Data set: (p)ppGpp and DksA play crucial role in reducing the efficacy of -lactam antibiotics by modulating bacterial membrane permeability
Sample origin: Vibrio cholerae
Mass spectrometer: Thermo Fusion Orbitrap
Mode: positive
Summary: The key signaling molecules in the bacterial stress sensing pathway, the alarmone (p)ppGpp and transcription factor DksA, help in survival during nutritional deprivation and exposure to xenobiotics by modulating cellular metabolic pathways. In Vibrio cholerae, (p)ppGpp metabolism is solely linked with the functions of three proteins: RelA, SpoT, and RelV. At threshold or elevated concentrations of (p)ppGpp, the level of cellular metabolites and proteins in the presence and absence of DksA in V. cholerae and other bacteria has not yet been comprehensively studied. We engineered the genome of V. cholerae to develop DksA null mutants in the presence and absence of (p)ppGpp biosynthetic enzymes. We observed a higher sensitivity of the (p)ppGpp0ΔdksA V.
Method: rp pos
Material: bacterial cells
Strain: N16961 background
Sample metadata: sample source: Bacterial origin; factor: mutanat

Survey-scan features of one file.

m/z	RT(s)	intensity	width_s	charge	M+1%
223.1693	336	6.7e3	241	-	-
332.2797	336	4.3e3	20	-	-
143.9969	336	4.3e3	16	-	-
188.0376	336	3.9e3	7	-	-
460.2767	338	1.4e4	5	-	-
356.0695	338	7.0e3	52	-	-
128.1071	338	5.4e3	30	-	-
231.0434	339	3.2e4	7	-	-
148.9758	339	2.5e4	12	-	-
253.0254	339	1.4e4	7	-	-
205.1224	339	3.6e3	11	-	-
196.0040	341	2.4e4	12	-	-
529.2656	341	1.4e4	9	3	64
118.0500	341	6.1e3	222	-	-
172.1414	341	4.9e3	23	-	-
149.0809	341	4.8e3	11	-	-
242.2196	341	4.6e3	62	-	-
171.0628	343	1.3e4	30	-	-
136.1050	343	6.6e3	204	-	-
81.0530	343	4.5e3	25	-	-
792.0807	345	2.1e4	9	-	-
185.0808	345	1.6e4	11	-	-
390.1872	345	1.2e4	7	-	-
256.0929	345	9.7e3	11	-	-
298.0820	345	9.2e3	101	-	-
248.9674	345	6.8e3	161	-	-
596.9227	345	6.0e3	11	-	-
299.0794	345	6.0e3	78	-	-
178.9638	345	5.8e3	32	-	-
226.1591	345	5.6e3	20	-	-
480.2494	345	5.5e3	7	-	-
129.0543	345	5.0e3	20	-	-
88.0394	345	3.8e3	9	-	-
113.0598	346	1.6e4	399	-	-
120.9809	346	1.3e4	167	-	-
513.3033	346	8.8e3	11	-	-
257.1360	346	4.1e3	21	-	-
372.8841	348	1.2e4	5	-	-
393.0833	348	8.8e3	360	-	-
280.0968	348	5.0e3	69	-	-
